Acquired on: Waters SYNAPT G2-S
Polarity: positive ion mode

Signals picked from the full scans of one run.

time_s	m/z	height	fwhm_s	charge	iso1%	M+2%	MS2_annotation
521	588.0286	2.5e4	21	3	105	-
521	728.9840	2.1e4	12	-	-	-
521	602.7040	1.8e4	30	3	85	-
521	651.7358	1.2e4	21	-	-	-
521	666.0751	8.1e3	35	-	-	-
521	664.4215	6.1e3	35	-	-	-
521	741.4563	5.6e3	43	-	-	-
521	639.3930	5.3e3	52	-	-	-
521	666.7438	4.6e3	35	-	-	-
521	762.4657	4.6e3	42	-	-	-
521	203.1643	4.3e3	47	-	-	-
521	785.4842	4.2e3	44	-	-	-
525	592.3769	1.0e5	25	-	-	-
525	687.4373	8.0e4	12	2	73	-
525	709.4498	7.4e4	16	2	71	-
525	544.0027	3.5e4	25	-	-	-
525	558.6780	3.4e4	18	-	-	-
525	804.5095	2.4e4	21	2	85	-
525	685.4599	2.0e4	12	-	-	-
525	622.0514	1.9e4	21	3	172	-
525	826.5224	1.7e4	21	-	-	-
525	636.7265	1.4e4	30	3	102	-
525	581.3844	1.4e4	18	-	-	-
525	620.3992	1.1e4	26	-	-	-
525	600.8657	9.0e3	18	2	96	-
525	159.1381	6.8e3	69	-	-	-
525	793.5164	5.8e3	34	-	-	-
525	618.3747	5.0e3	86	-	-	-
525	635.0720	3.9e3	26	-	-	-
530	665.4234	9.8e4	18	2	66	-
530	548.3511	6.7e4	14	-	-	-
530	760.4840	4.3e4	14	2	78	-
530	578.3578	3.4e4	30	-	-	-
530	782.4967	2.8e4	21	2	84	-
530	592.7006	2.5e4	18	3	104	-
530	673.4127	1.8e4	23	1	43	-
530	607.7104	1.6e4	21	-	-	-
530	749.4894	1.1e4	26	-	-	-
530	780.5191	9.6e3	14	-	-	-
530	656.0725	9.6e3	25	3	126	-
530	591.3774	9.2e3	51	-	-	-
530	670.7498	7.4e3	21	-	-	-
530	579.3525	6.1e3	21	-	-	-
530	685.7585	4.9e3	21	3	102	-
530	613.3747	4.9e3	30	-	-	-
530	596.3684	4.3e3	21	-	-	-
530	777.5158	3.6e3	21	-	-	-
533	496.3391	6.1e6	18	1	31	-	LPC 16:0, C24H50NO7P [M+H]+
533	518.3201	9.7e5	18	1	23	-	C24H50NNaO7P+
533	184.0734	8.5e4	18	-	-	-
533	104.1072	7.1e4	13	-	-	-
533	738.4704	4.0e4	21	-	-	-
533	746.4577	8.6e3	30	2	87	-
533	641.7323	7.9e3	34	-	-	-
538	599.3847	7.5e4	14	1	26	-
538	694.4444	7.0e4	14	-	-	-
538	621.3970	5.1e4	18	2	63	-
538	716.4569	4.1e4	18	-	-	-
538	789.5055	2.6e4	26	2	81	-
538	691.9663	2.4e4	14	-	-	-
538	549.0089	2.1e4	26	-	-	-
538	597.3732	1.9e4	23	3	95	-
538	563.3485	1.9e4	21	-	-	-
538	811.5187	1.7e4	18	1	66	-
538	612.0475	1.7e4	18	3	109	-
538	702.4335	1.5e4	18	2	75	-
538	626.7243	1.1e4	13	3	116	-
538	629.3860	1.0e4	90	2	75	-
538	675.7527	8.9e3	60	-	-	-
538	690.0953	4.9e3	39	-	-	-
538	589.3654	3.8e3	21	-	-	-
542	522.3535	1.6e6	18	-	-	-
542	672.4310	6.1e4	21	1	37	-
542	767.4907	3.3e4	13	2	74	-
542	753.4640	1.2e4	30	-	-	-
542	646.0699	9.8e3	21	3	117	-
542	680.9187	9.2e3	52	2	81	-
542	660.7457	7.8e3	23	3	113	-
542	678.4390	5.1e3	26	-	-	-
542	581.0425	4.3e3	30	-	-	-
542	586.3614	3.5e3	26	-	-	-
547	650.4181	4.9e4	16	2	70	-
547	723.4645	4.2e4	16	2	74	-
547	745.4772	3.1e4	16	-	-	-
547	720.9873	1.9e4	25	-	-	-
547	818.5235	1.6e4	18	-	-	-
547	568.3562	1.4e4	16	-	-	-
547	631.3948	1.3e4	26	3	87	-
547	658.4095	1.2e4	73	-	-	-
547	731.9545	1.1e4	30	-	-	-
547	680.0931	6.8e3	26	-	-	-
547	695.1008	6.0e3	25	-	-	-
551	701.4517	4.2e4	18	1	40	-
551	606.3915	3.9e4	21	-	-	-
551	815.5092	2.9e4	21	1	46	-
551	771.4822	2.4e4	16	-	-	-
551	796.5120	1.9e4	21	-	-	-
551	602.3781	1.1e4	21	-	-	-
551	614.3796	1.1e4	13	2	64	-
551	794.5324	8.1e3	26	-	-	-
555	683.4309	7.9e4	26	1	43	-
555	727.4586	3.7e4	25	1	42	-
555	679.4386	3.6e4	16	-	-	-
555	752.4796	2.4e4	64	1	53	-
555	774.4970	2.1e4	16	-	-	-
555	587.3674	1.2e4	25	-	-	-
555	650.7411	7.0e3	21	-	-	-
555	649.4213	4.3e3	26	-	-	-
560	657.4252	2.7e4	21	-	-	-
560	670.4251	1.1e4	43	-	-	-
560	738.4555	9.7e3	21	-	-	-
560	847.5416	9.5e3	25	-	-	-
560	720.4441	7.0e3	30	-	-	-
563	781.5011	1.5e4	56	-	-	-
563	803.5161	1.3e4	60	-	-	-
563	643.3994	9.7e3	56	-	-	-
563	592.3701	7.5e3	26	-	-	-
563	191.1279	7.4e3	69	-	-	-
563	845.5278	6.8e3	21	-	-	-
563	147.1017	5.7e3	69	-	-	-
563	768.4638	4.4e3	30	-	-	-
568	760.5823	1.6e4	52	1	51	-
568	759.4931	1.6e4	23	-	-	-
568	716.4453	1.2e4	64	-	-	-
568	675.4316	1.1e4	55	-	-	-
568	825.5298	1.1e4	38	2	68	-
568	133.0860	1.1e4	74	-	-	-
568	813.5101	1.0e4	98	-	-	-
568	813.6808	9.7e3	38	-	-	-
568	665.9138	8.1e3	25	-	-	-
568	607.3697	7.8e3	38	-	-	-
568	846.5441	7.1e3	30	-	-	-
568	681.4409	6.4e3	25	-	-	-
568	783.4763	6.3e3	39	-	-	-
568	177.1121	5.9e3	78	-	-	-
572	524.3692	1.6e6	18	-	-	-	LPC 18:0, C26H54NO7P [M+H]+
572	737.4714	1.8e4	51	2	45	-
572	708.4469	1.7e4	77	2	58	-
572	767.4819	1.6e4	77	-	-	-
572	768.4780	1.5e4	60	1	53	-
572	746.4650	1.5e4	34	-	-	-
572	713.4475	1.4e4	39	-	-	-
572	763.4787	1.4e4	48	-	-	-
572	764.4820	1.4e4	55	-	-	-
572	741.4601	1.4e4	56	2	70	-
572	802.5058	1.3e4	30	1	82	-
572	770.4862	1.2e4	73	-	-	-
572	814.5155	1.1e4	64	-	-	-
572	786.4920	1.1e4	64	-	-	-
572	830.5234	1.1e4	30	-	-	-
572	738.9607	9.5e3	69	2	90	-
572	622.3814	8.6e3	51	-	-	-
572	809.5102	8.4e3	26	-	-	-
572	774.9871	7.9e3	51	-	-	-
572	832.5371	7.8e3	39	-	-	-
572	692.4230	7.3e3	60	-	-	-
572	701.9374	7.0e3	51	-	-	-
572	637.3850	6.8e3	39	-	-	-
577	786.5984	2.2e4	51	1	47	-	C44H85NO8P+
577	720.4540	1.9e4	42	-	-	-
577	709.4418	1.9e4	48	2	49	-
577	787.4952	1.9e4	26	-	-	-
577	753.4694	1.9e4	64	2	49	-
577	756.4722	1.8e4	51	2	56	-
577	797.4992	1.7e4	42	1	50	61
577	742.4612	1.7e4	26	-	-	-
577	775.4856	1.6e4	46	1	79	53
577	721.4488	1.6e4	68	1	51	-
577	717.4470	1.5e4	56	-	-	-
577	703.4398	1.5e4	73	-	-	-
577	698.4349	1.4e4	51	1	59	-
577	811.5094	1.4e4	39	-	-	-
577	731.4558	1.4e4	52	-	-	-
577	692.4348	1.4e4	48	-	-	-
577	710.4351	1.4e4	52	-	-	-
577	732.4529	1.3e4	43	-	-	-
577	730.4531	1.3e4	56	2	64	-
577	810.5211	1.2e4	51	-	-	-
577	690.4283	1.2e4	60	-	-	-
577	778.4846	1.2e4	48	-	-	-
577	817.5189	1.2e4	55	-	-	-
577	837.5343	1.2e4	26	-	-	-
577	645.4001	1.2e4	48	-	-	-
577	834.5254	1.1e4	60	1	76	-
577	821.5221	1.1e4	51	-	-	-
577	653.4057	1.0e4	81	-	-	-
577	839.5391	1.0e4	60	-	-	-
577	751.4834	1.0e4	77	-	-	-
577	843.5302	1.0e4	39	-	-	-
577	725.4621	1.0e4	64	-	-	-
577	785.5057	1.0e4	21	1	61	-
577	791.5034	9.9e3	51	-	-	-
577	812.4997	9.6e3	39	-	-	-
577	721.6438	8.7e3	43	-	-	-
577	739.1209	8.6e3	43	3	122	-
577	735.4726	8.6e3	30	-	-	-
577	707.4537	8.5e3	86	-	-	-
577	748.4597	8.4e3	51	-	-	-
577	745.9646	8.3e3	51	-	-	-
577	824.5373	7.8e3	39	-	-	-
577	764.4685	7.7e3	51	2	83	-
577	844.5230	7.7e3	39	-	-	-
577	709.6375	7.7e3	26	-	-	-
577	718.7855	7.2e3	30	-	-	-
577	722.9632	7.0e3	43	-	-	-
577	683.0885	6.8e3	35	-	-	-
577	828.5405	6.7e3	35	-	-	-
577	671.4303	6.6e3	26	-	-	-
577	797.6907	6.6e3	35	-	-	-
577	804.0067	6.5e3	46	-	-	-
577	780.4771	6.4e3	25	-	-	-
577	700.8323	6.3e3	30	-	-	-
577	738.1308	6.2e3	55	-	-	-
577	710.9471	5.3e3	46	-	-	-
581	694.4363	1.9e4	39	2	55	-
581	724.4489	1.9e4	48	-	-	-
581	683.4210	1.8e4	48	-	-	-
581	782.4899	1.7e4	67	2	55	-
581	749.4689	1.6e4	60	1	77	46
581	704.4434	1.6e4	35	-	-	-
581	685.4254	1.5e4	42	-	-	-
581	731.4623	1.5e4	39	1	68	101
581	677.4223	1.5e4	65	1	57	108
581	706.4412	1.5e4	51	-	-	-
581	762.4733	1.4e4	51	2	46	-
581	772.4895	1.4e4	55	-	-	-
581	779.4893	1.4e4	55	1	71	-
581	747.4656	1.3e4	65	1	74	-
581	691.4310	1.3e4	60	-	-	-
581	755.4744	1.3e4	56	-	-	-
581	826.5167	1.3e4	60	1	68	-
581	793.4974	1.3e4	60	1	77	80
581	766.4913	1.3e4	55	-	-	-
581	797.4893	1.3e4	43	-	-	-
581	759.4742	1.3e4	48	-	-	-
581	693.4401	1.2e4	56	-	-	-
581	639.3946	1.2e4	35	-	-	-
581	669.4202	1.2e4	43	-	-	-
581	636.3942	1.2e4	51	-	-	-
581	806.5051	1.2e4	39	1	79	55
581	740.4659	1.2e4	34	-	-	-
581	761.4686	1.0e4	43	-	-	-
581	716.9472	1.0e4	65	1	65	-
581	699.4314	1.0e4	37	-	-	-
581	635.4003	1.0e4	34	-	-	-
581	647.4009	9.8e3	64	-	-	-
581	670.4130	9.8e3	39	2	79	-
581	741.8609	9.7e3	37	-	-	-
581	733.0549	9.6e3	51	-	-	-
581	660.4071	9.5e3	72	-	-	-
581	646.3958	9.0e3	39	-	-	-
581	723.9529	9.0e3	21	-	-	-
581	784.4869	8.7e3	38	-	-	-
581	848.5319	8.6e3	25	-	-	-
581	752.9735	8.5e3	64	-	-	-
581	838.5248	8.3e3	39	-	-	-
581	729.4666	8.0e3	74	-	-	-
581	736.4474	7.9e3	56	-	-	-
581	801.5143	7.8e3	34	-	-	-
581	709.1153	7.8e3	39	-	-	-
581	789.4872	7.4e3	77	2	91	-
581	704.0331	7.3e3	48	-	-	-
581	680.7511	7.2e3	30	-	-	-
581	758.1386	7.1e3	35	3	173	-
581	630.3898	7.0e3	78	-	-	-
581	643.8976	6.7e3	60	2	109	-
581	797.0017	6.7e3	80	-	-	-
581	695.2623	6.7e3	34	-	-	-
581	779.8835	6.2e3	35	-	-	-
581	680.6181	6.1e3	30	-	-	-
581	728.7873	5.9e3	106	-	-	-
581	812.0092	5.8e3	60	-	-	-
581	721.4707	5.3e3	64	-	-	-
585	714.4492	1.6e4	60	-	-	-
585	712.4429	1.5e4	60	-	-	-
585	701.4392	1.5e4	51	-	-	-
585	726.4577	1.5e4	44	-	-	-
585	689.4287	1.4e4	48	-	-	-
585	736.4579	1.4e4	56	-	-	-
585	686.4276	1.4e4	39	2	60	-
585	800.5030	1.3e4	56	2	52	-
585	674.4178	1.3e4	56	-	-	-
585	663.4107	1.3e4	30	1	59	-
585	705.4470	1.3e4	82	-	-	-
585	678.4144	1.2e4	34	-	-	-
585	773.4829	1.1e4	48	2	55	-
585	808.5160	1.1e4	34	-	-	-
585	703.8399	1.0e4	26	-	-	-
585	662.4088	1.0e4	35	-	-	-
585	792.5073	1.0e4	60	-	-	-
585	829.5129	9.8e3	35	-	-	-
585	762.2743	9.7e3	26	-	-	-
585	687.9244	9.2e3	81	2	117	-
585	820.5098	9.0e3	47	-	-	-
585	686.0274	8.4e3	46	-	-	-
585	724.0509	8.1e3	56	-	-	-
585	770.9818	7.6e3	30	-	-	-
585	774.4780	7.5e3	47	-	-	-
585	700.9458	7.3e3	67	-	-	-
585	627.3899	7.3e3	64	-	-	-
585	767.9798	7.2e3	60	-	-	-
585	723.2572	7.2e3	42	-	-	-
585	774.0808	7.1e3	35	-	-	-
585	735.8526	6.7e3	51	-	-	-
585	724.1149	6.2e3	42	-	-	-
585	697.7629	6.2e3	30	-	-	-
585	722.1110	6.1e3	30	-	-	-
585	678.9306	5.7e3	68	-	-	-
590	718.4483	1.6e4	51	1	70	-
590	715.4423	1.6e4	56	-	-	-
590	697.4332	1.6e4	39	-	-	-
590	744.4687	1.5e4	68	2	53	-
590	702.4392	1.5e4	37	-	-	-
590	711.4470	1.4e4	51	-	-	-
590	743.4695	1.3e4	73	-	-	-
590	734.4657	1.3e4	44	-	-	-
590	729.4480	1.2e4	64	-	-	-
590	765.4731	1.2e4	60	-	-	-
590	676.4275	1.1e4	90	-	-	-
590	661.4104	1.0e4	48	-	-	-
590	641.3992	1.0e4	55	-	-	-
590	801.5011	9.5e3	73	1	77	-
590	642.3976	9.3e3	48	-	-	-
590	791.4918	9.2e3	26	-	-	-
590	722.2700	9.0e3	46	-	-	-
590	666.4051	8.6e3	64	-	-	-
590	648.4005	8.5e3	72	1	67	-
590	818.5193	8.5e3	59	2	66	-
590	725.9574	8.0e3	35	-	-	-
590	719.2738	7.8e3	63	-	-	-
590	743.7945	7.5e3	26	3	97	-
590	706.6366	7.3e3	38	-	-	-
590	724.7771	7.2e3	44	-	-	-
590	833.5196	7.1e3	33	-	-	-
590	672.9180	7.1e3	43	-	-	-
590	715.6449	7.1e3	26	-	-	-
590	703.6368	7.1e3	55	-	-	-
590	685.5816	6.3e3	42	-	-	-
590	703.9411	6.3e3	111	-	-	-
590	633.3945	6.2e3	39	-	-	-
590	170.0966	6.1e3	255	-	-	-
590	656.4124	5.9e3	89	-	-	-
590	776.8836	5.9e3	39	-	-	-
590	756.6663	5.8e3	39	-	-	-
594	668.4125	1.5e4	44	-	-	-
594	805.5117	1.3e4	21	-	-	-
594	650.4074	1.2e4	51	2	51	-
594	659.4076	8.6e3	94	-	-	-
594	828.5258	8.5e3	73	-	-	-
594	700.4298	8.1e3	17	-	-	-
594	765.2762	7.7e3	47	-	-	-
594	765.0738	7.3e3	38	-	-	-
594	673.2440	7.1e3	55	-	-	-
594	704.7719	7.1e3	43	-	-	-
594	675.5794	6.2e3	25	-	-	-
594	747.2638	6.2e3	17	-	-	-
594	782.8868	5.9e3	38	-	-	-
594	691.9294	5.6e3	39	-	-	-
594	791.2915	5.5e3	59	-	-	-
599	785.4882	1.4e4	48	-	-	-
599	735.4606	1.3e4	89	-	-	-
599	788.4897	1.0e4	55	-	-	-
599	682.4257	1.0e4	81	-	-	-
599	782.5654	9.5e3	51	-	-	-
599	667.4196	9.2e3	64	2	64	-
599	696.4394	8.5e3	105	-	-	-
599	795.5096	8.3e3	35	-	-	-
599	759.9775	7.7e3	30	-	-	-
599	689.9313	7.6e3	21	-	-	-
599	688.2401	7.4e3	25	-	-	-
599	690.0933	7.1e3	54	-	-	-
599	726.8542	6.8e3	42	-	-	-
599	702.4279	6.4e3	55	-	-	-
599	660.4149	6.3e3	62	-	-	-
599	672.2553	6.3e3	33	-	-	-
599	729.8534	6.2e3	50	-	-	-
599	714.4356	5.4e3	34	-	-	-
602	746.4723	1.4e4	21	-	-	-
602	717.4528	1.3e4	54	-	-	-
602	784.5021	1.3e4	51	-	-	-
602	727.4661	1.1e4	12	-	-	-
602	822.5197	1.0e4	64	1	81	-
602	700.6361	7.8e3	42	-	-	-
602	717.2617	6.9e3	50	-	-	-
602	738.6579	6.8e3	48	-	-	-
602	714.6076	6.5e3	39	-	-	-
602	806.1022	6.0e3	42	-	-	-
607	698.4465	1.1e4	33	-	-	-
607	825.5197	1.1e4	64	-	-	-
607	674.4242	1.0e4	77	-	-	-
607	788.5007	1.0e4	55	-	-	-
607	671.4190	1.0e4	17	-	-	-
607	754.4867	9.2e3	60	-	-	-
607	767.6818	9.1e3	17	-	-	-
607	775.4983	8.8e3	21	-	-	-
607	715.9515	8.3e3	52	2	136	-
607	738.7933	7.8e3	63	-	-	-
607	662.4160	7.6e3	68	-	-	-
607	763.9819	7.1e3	34	-	-	-
607	675.4174	7.1e3	46	-	-	-
